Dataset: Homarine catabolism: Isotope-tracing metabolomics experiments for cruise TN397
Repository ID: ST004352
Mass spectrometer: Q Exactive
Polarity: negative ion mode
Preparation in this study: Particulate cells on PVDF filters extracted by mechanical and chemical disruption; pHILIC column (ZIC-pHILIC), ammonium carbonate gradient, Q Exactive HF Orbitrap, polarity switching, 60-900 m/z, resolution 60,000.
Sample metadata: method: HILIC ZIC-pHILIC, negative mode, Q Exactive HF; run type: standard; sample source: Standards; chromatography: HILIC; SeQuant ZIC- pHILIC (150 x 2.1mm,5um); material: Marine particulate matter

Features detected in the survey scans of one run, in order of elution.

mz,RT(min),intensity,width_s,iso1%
61.043,23.42,6.4e4,7,-
73.028,23.44,2.7e5,291,-
89.023,23.44,1.4e5,145,-
61.027,23.44,9.6e4,14,-
122.071,23.44,6.4e4,5,-
117.003,23.44,5.1e4,24,-
172.007,23.44,5.1e4,11,-
124.026,23.44,4.9e4,39,-
98.043,23.44,4.8e4,24,-
248.966,23.45,6.8e4,7,-
228.070,23.45,6.4e4,18,-
214.081,23.45,6.0e4,16,-
172.976,23.45,4.5e4,10,-
115.006,23.47,5.6e4,9,-
114.055,23.47,5.1e4,18,-
192.041,23.48,5.2e4,28,-
195.052,23.48,4.6e4,8,-
157.011,23.50,6.5e4,85,-
207.953,23.50,5.3e4,15,-
164.057,23.50,4.9e4,17,-
127.039,23.50,4.2e4,14,-
61.004,23.51,9.7e4,30,-
61.009,23.51,8.7e4,8,-
156.942,23.51,6.0e4,16,-
145.040,23.51,5.6e4,13,-
201.041,23.51,4.8e4,8,-
246.100,23.51,3.7e4,8,-
68.024,23.53,7.4e4,64,-
140.046,23.55,5.2e5,45,-
94.029,23.55,4.8e5,111,-
94.004,23.55,4.1e5,16,-
67.029,23.55,3.8e5,110,-
161.046,23.55,3.4e5,49,-
116.024,23.55,3.1e5,64,-
173.046,23.55,2.7e5,19,-
79.029,23.55,1.7e5,40,-
135.067,23.55,1.3e5,10,-
216.089,23.55,1.2e5,16,-
176.057,23.55,9.3e4,39,-
232.084,23.55,9.1e4,30,-
106.016,23.55,8.5e4,22,-
203.093,23.55,8.5e4,21,-
220.084,23.55,8.4e4,12,-
139.062,23.55,8.3e4,8,-
204.089,23.55,7.5e4,33,-
185.046,23.55,6.6e4,29,-
146.046,23.55,6.3e4,7,-
244.084,23.55,5.7e4,25,-
111.988,23.55,5.6e4,50,-
158.071,23.55,5.5e4,9,-
164.065,23.55,5.5e4,8,-
166.025,23.55,5.2e4,11,-
151.025,23.55,5.0e4,17,-
141.020,23.55,4.8e4,14,-
174.067,23.56,1.2e5,13,-
118.004,23.56,1.1e5,28,-
172.051,23.56,9.3e4,39,-
207.088,23.56,7.3e4,49,-
155.036,23.56,6.2e4,5,-
207.052,23.56,5.7e4,22,-
185.083,23.56,5.3e4,23,-
70.029,23.56,5.0e4,7,-
97.011,23.56,4.2e4,6,-
179.046,23.56,3.8e4,7,-
103.014,23.56,3.8e4,8,-
89.013,23.58,3.2e5,50,-
200.057,23.58,8.0e4,45,-
103.029,23.58,7.1e4,9,-
63.961,23.58,6.6e4,12,-
148.062,23.58,5.9e4,19,-
151.070,23.58,5.0e4,6,-
176.082,23.58,5.0e4,22,-
123.008,23.58,4.4e4,9,-
61.115,23.59,2.5e5,38,-
100.022,23.59,4.9e4,9,-
107.011,23.59,4.7e4,10,-
117.020,23.61,1.3e5,13,-
144.019,23.61,7.3e4,8,-
204.052,23.61,6.4e4,10,-
169.051,23.61,5.6e4,7,-
156.056,23.61,4.9e4,6,-
84.021,23.63,5.4e4,35,-
138.038,23.63,5.2e4,22,-
115.006,23.63,4.4e4,6,-
214.081,23.64,1.0e5,28,-
219.089,23.64,6.6e4,44,-
115.003,23.64,3.8e4,11,-
61.036,23.66,1.1e5,43,-
110.037,23.66,6.0e4,22,-
147.019,23.66,5.2e4,20,-
76.969,23.66,4.7e4,14,-
61.027,23.67,1.1e5,8,-
191.093,23.67,5.3e4,38,-
192.077,23.69,7.8e4,34,-
84.044,23.69,7.5e4,39,-
142.061,23.69,6.0e4,15,-
122.043,23.69,4.7e4,15,-
127.050,23.70,3.3e5,44,-
100.039,23.70,2.7e5,69,-
192.972,23.70,9.3e4,34,-
